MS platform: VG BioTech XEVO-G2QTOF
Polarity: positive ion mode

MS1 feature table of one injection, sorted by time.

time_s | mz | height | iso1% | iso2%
60 | 558.082 | 4.5e2 | - | -
60 | 495.020 | 8.7e2 | - | -
60 | 344.097 | 3.6e2 | - | -
60 | 277.031 | 1.1e3 | - | -
60 | 531.063 | 5.0e2 | - | -
60 | 499.110 | 4.6e2 | - | -
60 | 405.010 | 6.3e2 | - | -
60 | 337.087 | 4.0e2 | - | -
60 | 397.048 | 3.7e2 | - | -
60 | 230.991 | 8.7e2 | - | -
60 | 517.010 | 5.3e2 | - | -
60 | 246.059 | 4.4e2 | - | -
61 | 139.040 | 3.8e2 | - | -
61 | 147.075 | 5.2e2 | - | -
61 | 516.993 | 4.5e2 | - | -
61 | 337.096 | 3.9e2 | - | -
61 | 172.063 | 3.9e2 | - | -
61 | 344.091 | 5.9e2 | - | -
61 | 337.077 | 3.8e2 | - | -
61 | 463.061 | 8.6e2 | - | -
61 | 346.053 | 4.0e2 | - | -
61 | 397.043 | 4.5e2 | 22 | -
61 | 279.047 | 4.7e2 | - | -
62 | 162.021 | 4.9e2 | - | -
62 | 291.016 | 4.0e2 | - | -
62 | 324.014 | 5.1e2 | - | -
62 | 306.005 | 5.6e2 | - | -
62 | 138.058 | 4.2e2 | - | -
62 | 162.023 | 3.8e2 | - | -
62 | 160.095 | 4.5e2 | - | -
62 | 172.059 | 4.9e2 | - | -
62 | 321.955 | 3.6e2 | - | -
63 | 305.998 | 4.2e2 | 21 | -
63 | 738.146 | 4.1e2 | - | -
63 | 397.040 | 3.9e2 | - | -
63 | 368.003 | 3.6e2 | - | -
63 | 495.014 | 1.1e3 | - | -
63 | 233.062 | 3.7e2 | - | -
63 | 109.025 | 3.6e2 | - | -
63 | 495.023 | 4.6e2 | - | -
65 | 113.963 | 3.6e2 | - | -
65 | 277.936 | 9.4e2 | - | -
65 | 202.951 | 5.4e2 | - | -
65 | 229.975 | 4.2e2 | - | -
65 | 263.015 | 8.6e2 | - | -
65 | 98.984 | 8.0e2 | - | -
65 | 159.945 | 4.3e2 | - | -
65 | 277.939 | 9.0e2 | - | -
65 | 251.069 | 5.4e2 | - | -
65 | 275.980 | 5.3e2 | - | -
65 | 286.918 | 5.2e2 | - | -
65 | 310.094 | 5.0e2 | - | -
66 | 101.023 | 5.1e2 | - | -
66 | 231.961 | 3.6e2 | - | -
66 | 131.034 | 3.9e2 | - | -
66 | 230.989 | 8.1e2 | - | -
66 | 291.027 | 6.5e2 | - | -
66 | 291.020 | 6.0e2 | 23 | 44
66 | 278.976 | 4.5e2 | - | -
66 | 99.007 | 4.0e2 | - | -
66 | 189.043 | 3.7e2 | - | -
66 | 89.023 | 7.6e2 | - | -
66 | 231.970 | 6.0e2 | - | -
66 | 229.976 | 3.7e2 | - | -
66 | 388.990 | 3.6e2 | - | -
66 | 263.019 | 6.2e2 | - | -
67 | 310.085 | 4.2e2 | - | -
67 | 177.955 | 4.6e2 | - | -
67 | 263.024 | 4.2e2 | - | -
68 | 380.974 | 9.3e2 | 23 | -
68 | 289.972 | 3.7e2 | - | -
68 | 150.058 | 5.8e2 | - | -
68 | 263.016 | 5.8e2 | - | -
68 | 291.020 | 4.3e2 | - | -
68 | 134.043 | 3.8e2 | - | -
68 | 131.034 | 3.9e2 | - | -
68 | 349.025 | 3.7e2 | - | -
69 | 141.958 | 6.3e2 | - | -
69 | 231.997 | 3.7e2 | - | -
69 | 89.025 | 4.1e2 | - | -
69 | 127.041 | 4.6e2 | - | -
69 | 202.950 | 4.4e2 | - | -
69 | 158.960 | 3.7e2 | - | -
70 | 408.033 | 3.8e2 | - | -
70 | 394.982 | 1.1e3 | - | -
70 | 189.041 | 3.6e2 | - | -
70 | 439.989 | 5.0e2 | - | -
70 | 232.993 | 4.7e2 | - | -
70 | 409.028 | 5.2e2 | - | -
70 | 440.983 | 4.5e2 | - | -
70 | 131.035 | 4.1e2 | - | -
70 | 391.988 | 6.2e2 | - | -
70 | 68.995 | 3.9e2 | - | -
70 | 381.085 | 7.8e2 | - | -
71 | 95.013 | 8.5e2 | - | -
71 | 408.039 | 4.2e2 | - | -
71 | 492.901 | 4.1e2 | - | -
71 | 439.981 | 9.0e2 | - | -
71 | 202.956 | 4.3e2 | - | -
71 | 435.977 | 4.9e2 | - | -
71 | 682.918 | 4.1e2 | - | -
71 | 436.985 | 3.8e2 | - | -
71 | 291.952 | 4.0e2 | - | -
72 | 440.973 | 4.1e2 | - | -
72 | 112.010 | 4.5e2 | - | -
72 | 148.032 | 4.2e2 | - | -
72 | 72.081 | 8.7e2 | - | -
72 | 176.027 | 3.9e2 | - | -
72 | 193.034 | 1.1e3 | - | -
72 | 391.982 | 5.7e2 | - | -
72 | 381.079 | 5.3e2 | - | -
72 | 140.008 | 1.0e3 | - | -
72 | 408.027 | 3.8e2 | - | -
72 | 158.016 | 5.8e2 | 18 | -
73 | 215.016 | 7.0e2 | - | -
73 | 682.914 | 4.6e2 | - | -
73 | 287.981 | 4.2e2 | - | -
73 | 232.989 | 5.8e2 | - | -
73 | 435.982 | 4.0e2 | - | -
73 | 440.983 | 6.4e2 | - | -
73 | 391.989 | 9.3e2 | - | -
73 | 128.070 | 6.3e2 | 16 | -
73 | 435.975 | 4.9e2 | 46 | -
73 | 683.920 | 3.6e2 | - | -
74 | 231.995 | 3.7e2 | - | -
74 | 131.022 | 3.6e2 | - | -
74 | 409.021 | 9.4e2 | - | -
74 | 68.997 | 6.4e2 | - | -
74 | 347.978 | 4.9e2 | - | -
74 | 682.903 | 4.3e2 | - | -
74 | 124.039 | 7.6e2 | 14 | -
74 | 381.075 | 5.2e2 | - | -
74 | 72.081 | 4.1e2 | - | -
74 | 409.014 | 4.0e2 | - | -
75 | 408.034 | 6.0e2 | - | -
75 | 439.982 | 7.9e2 | - | -
75 | 381.081 | 6.1e2 | - | -
75 | 256.084 | 4.8e2 | - | -
75 | 215.020 | 4.2e2 | - | -
75 | 131.024 | 3.6e2 | - | -
75 | 146.092 | 3.6e2 | - | -
75 | 395.989 | 4.3e2 | - | -
75 | 436.989 | 3.8e2 | - | -
76 | 215.013 | 5.1e2 | - | -
76 | 219.098 | 6.7e2 | - | -
76 | 158.018 | 5.3e2 | - | -
76 | 231.992 | 4.1e2 | - | -
76 | 160.062 | 4.6e2 | - | -
76 | 408.033 | 4.4e2 | - | -
76 | 140.998 | 3.8e2 | - | -
76 | 212.008 | 4.7e2 | 18 | -
76 | 287.983 | 3.8e2 | - | -
76 | 141.957 | 3.6e2 | - | -
76 | 215.016 | 6.4e2 | - | -
76 | 682.910 | 3.7e2 | - | -
77 | 201.957 | 9.9e2 | - | -
77 | 186.113 | 6.1e2 | - | -
77 | 176.026 | 3.8e2 | - | -
77 | 335.978 | 3.9e2 | - | -
77 | 172.009 | 3.7e2 | - | -
77 | 160.060 | 7.9e2 | - | -
77 | 391.983 | 4.9e2 | - | -
77 | 127.038 | 4.4e2 | - | -
77 | 150.055 | 3.9e2 | - | -
78 | 391.999 | 3.7e2 | - | -
78 | 160.096 | 7.2e2 | - | -
78 | 112.011 | 3.6e2 | - | -
78 | 162.020 | 3.6e2 | - | -
78 | 309.093 | 8.4e2 | - | -
78 | 409.018 | 5.5e2 | - | -
78 | 202.952 | 4.7e2 | - | -
78 | 307.094 | 8.7e2 | - | -
78 | 141.958 | 3.9e2 | - | -
78 | 381.075 | 5.1e2 | - | -
79 | 212.006 | 4.5e2 | - | -
79 | 172.011 | 3.7e2 | - | -
79 | 335.944 | 7.7e2 | - | -
80 | 142.122 | 9.1e2 | - | -
80 | 395.981 | 4.2e2 | - | -
80 | 310.094 | 6.9e2 | - | -
80 | 335.070 | 5.5e2 | - | -
80 | 440.982 | 4.4e2 | - | -
80 | 215.017 | 3.9e2 | - | -
80 | 310.084 | 8.8e2 | - | -
80 | 201.956 | 9.3e2 | - | -
80 | 148.063 | 3.7e2 | - | -
81 | 133.032 | 7.2e2 | - | -
81 | 344.135 | 4.7e2 | - | -
81 | 335.980 | 4.1e2 | - | -
81 | 141.957 | 3.6e2 | - | -
81 | 335.940 | 1.0e3 | - | -
81 | 439.978 | 3.9e2 | - | -
81 | 112.012 | 3.6e2 | - | -
82 | 409.018 | 6.6e2 | - | -
82 | 381.080 | 4.8e2 | - | -
82 | 391.994 | 3.7e2 | - | -
82 | 215.017 | 4.6e2 | - | -
83 | 182.080 | 4.6e2 | - | -
83 | 335.075 | 4.4e2 | - | -
83 | 391.988 | 4.7e2 | - | -
